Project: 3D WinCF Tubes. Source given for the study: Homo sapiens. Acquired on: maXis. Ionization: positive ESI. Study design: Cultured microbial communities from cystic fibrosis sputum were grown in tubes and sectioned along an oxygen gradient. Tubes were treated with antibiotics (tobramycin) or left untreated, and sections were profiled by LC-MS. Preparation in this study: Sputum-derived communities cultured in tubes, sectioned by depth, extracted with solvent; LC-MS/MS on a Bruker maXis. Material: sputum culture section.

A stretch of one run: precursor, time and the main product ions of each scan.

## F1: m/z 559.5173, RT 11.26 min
mz        RA
107.9620  14
145.0977  13
147.0004  15
152.0050  15
156.1033  15
167.0381  11
177.0868  9
216.9132  14
222.1412  10
237.1016  13
247.1418  11
284.2939  16
310.3105  13
319.1375  11
356.3248  13
421.0694  9
437.1951  10
472.4097  13
486.4863  14
515.3233  30
517.4456  11
519.3511  11
520.9652  12
550.5301  13
556.4509  15
557.5826  10
557.7225  15
559.5210  100

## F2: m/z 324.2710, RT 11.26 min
mz        RA
87.9729   9
99.0114   10
102.0126  9
112.0193  10
126.0346  10
135.1152  7
154.0658  7
155.0668  6
164.0710  8
164.1270  9
173.1174  10
175.0610  7
182.0952  7
189.2159  4
194.0676  7
196.1140  5
199.0956  9
210.1249  8
211.0913  9
238.1558  6
250.1228  7
265.2115  8
283.3261  7
294.2303  7
315.3454  5
322.1847  10
324.2722  100

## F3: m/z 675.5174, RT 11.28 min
mz        RA
96.8747   10
117.0871  9
133.0781  7
152.0052  7
161.1308  8
163.0061  9
199.1829  9
207.1762  7
228.1249  7
247.2110  8
264.2851  9
276.2275  8
290.2479  8
309.1879  7
333.2254  8
334.2131  8
335.2184  13
336.6599  7
339.3033  9
340.2842  8
342.3123  13
374.7112  7
543.8718  7
607.4549  8
614.5849  8
673.5029  25
673.6531  8
675.5199  100

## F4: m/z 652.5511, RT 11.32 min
mz        RA
93.0739   74
142.1582  51
145.0982  42
163.1485  45
179.1382  43
197.1293  50
261.2132  41
262.2617  46
263.2542  57
264.2669  61
277.2171  42
278.2206  71
294.2210  54
304.9143  62
313.2706  78
319.2225  50
335.3123  56
337.2750  71
339.2903  71
348.1702  41
373.2318  48
590.4751  42
616.4947  100
649.4358  54
649.5170  44
649.6385  40
650.4929  47
650.5223  42

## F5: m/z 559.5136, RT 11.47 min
mz        RA
104.0097  11
107.9677  11
153.1019  12
158.9620  11
183.0641  15
220.9538  12
226.9452  12
229.9106  10
322.3428  26
323.0117  13
323.3535  12
367.3611  10
384.2975  21
416.3592  13
417.3542  12
424.3620  10
459.4031  10
492.4436  10
514.4098  10
516.3333  16
516.3891  10
516.4628  10
517.5295  13
521.4442  12
556.4581  13
556.5854  21
557.4883  10
559.5120  100

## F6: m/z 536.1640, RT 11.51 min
mz        RA
147.0638  15
149.0438  35
167.0526  27
176.0666  13
221.0770  11
222.0961  10
225.0380  28
239.0947  11
240.0948  12
250.2544  17
262.2502  67
262.3075  16
263.2557  21
280.2583  12
281.0509  38
282.0471  12
282.2769  76
283.2821  11
297.0822  13
299.0594  100
300.0595  43
301.0562  43
302.0554  12
326.9643  13
343.0165  10
344.9761  32
359.0279  20
415.0374  23

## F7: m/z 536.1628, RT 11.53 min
mz        RA
147.0628  16
149.0426  23
167.0091  7
167.0515  17
212.2328  7
223.0596  18
225.0373  11
226.0425  9
239.0972  13
250.2470  15
262.2531  36
263.2543  10
280.2631  14
281.0497  24
282.0505  15
282.2791  39
299.0591  100
299.3041  21
300.0635  31
301.0580  18
310.3616  7
326.9683  10
344.9792  25
359.0289  13
371.1465  7
399.2168  9
415.0404  10
416.0304  10

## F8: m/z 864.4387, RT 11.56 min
mz        RA
111.0426  14
119.0817  19
133.0663  15
136.0571  18
252.8779  13
255.0543  12
264.9426  14
371.7684  16
408.2131  14
417.2717  17
427.2539  15
429.2507  20
503.5977  15
509.7503  13
541.2913  19
562.2614  13
574.2910  16
575.3323  16
575.4753  12
577.5182  15
720.3817  16
754.6716  19
782.5629  14
809.5811  12
829.7265  16
843.4454  14
861.4726  13
864.4364  100

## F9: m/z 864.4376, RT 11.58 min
mz        RA
91.0497   15
95.0826   13
111.0396  12
118.0740  15
119.0815  14
133.0914  18
176.0642  15
197.9777  13
205.1062  14
216.1727  13
243.9392  17
254.0646  14
281.0881  12
415.2141  21
428.2453  29
429.2499  34
471.0143  13
574.3162  13
575.5274  13
637.0149  13
700.5434  13
726.4604  15
733.5017  15
746.6266  14
750.5427  15
785.5793  14
798.7051  13
864.4420  100

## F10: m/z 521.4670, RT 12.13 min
mz        RA
90.9739   15
130.1608  12
161.8882  11
162.9931  19
210.0497  12
216.9188  11
250.2540  12
253.1435  12
282.2793  12
322.3457  33
323.3517  13
336.3527  13
351.2132  13
365.3455  11
381.3348  11
382.3621  19
383.3705  12
387.2700  12
424.1134  15
425.4203  11
437.4730  11
479.4208  100
480.4249  14
481.4233  35
482.4689  11
488.5135  14
518.4630  22
521.4653  47

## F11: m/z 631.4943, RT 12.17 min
mz        RA
81.0642   14
107.0428  13
107.0819  11
159.1133  11
241.2679  12
253.1758  18
264.2707  14
278.0742  11
282.8248  13
295.2369  12
301.1695  14
313.2859  14
319.2148  18
328.2473  12
341.3042  13
351.2566  14
375.2531  20
487.3556  11
535.1129  11
535.3705  12
560.5249  12
585.4677  13
592.5114  13
611.2334  11
617.5225  12
628.6208  13
629.6498  12
631.4901  100

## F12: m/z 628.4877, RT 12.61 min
mz        RA
90.9776   7
97.1002   7
125.0899  7
149.1482  7
150.8232  9
151.1212  8
167.1405  7
175.1448  6
205.0521  7
221.1434  9
228.1932  7
252.2237  6
260.8553  8
265.1948  6
283.2620  6
311.3225  7
313.1177  8
313.2716  17
433.0145  7
467.3714  6
506.3357  7
559.2012  7
560.5000  100
561.5038  33
561.5634  12
572.4745  7
624.7072  6
625.6367  10

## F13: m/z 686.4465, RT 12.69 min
mz        RA
129.0701  10
141.1617  8
148.0846  9
152.9624  9
163.1506  8
194.1175  9
197.1064  7
200.1124  9
265.2602  11
317.2069  11
319.2122  8
320.2217  7
361.0574  8
397.1600  8
404.3750  8
415.0661  7
449.4419  12
560.5023  100
560.6889  9
561.5032  22
562.5327  13
661.9406  10
674.2105  7
683.5281  14
683.6022  8
684.5206  12
684.5502  12
686.4404  12

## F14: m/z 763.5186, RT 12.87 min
mz        RA
89.0560   13
93.9601   10
99.8598   16
101.0683  86
155.1909  12
158.9642  20
160.9643  11
165.0046  15
184.0719  100
185.0776  16
216.9195  10
226.9490  24
258.8343  14
268.1239  11
317.8751  12
327.2936  10
406.9782  11
437.2208  12
549.4728  12
620.5231  11
639.5065  23
640.4836  23
660.9498  11
701.6219  13
702.6206  11
759.6680  11
761.4662  11
761.5903  11

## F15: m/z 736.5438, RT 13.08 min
mz        RA
86.0904   11
87.0411   13
99.0783   11
101.0670  13
124.9966  13
131.0354  11
133.0846  13
133.1030  14
184.0709  100
185.0693  10
233.0780  11
245.2514  10
256.9628  11
267.8791  10
284.9107  13
378.8313  10
566.9046  11
569.3116  11
577.5204  15
601.3931  11
607.3939  17
607.4631  10
663.4539  15
665.4324  12
681.5073  11
733.6154  10
734.4502  10
734.5548  20
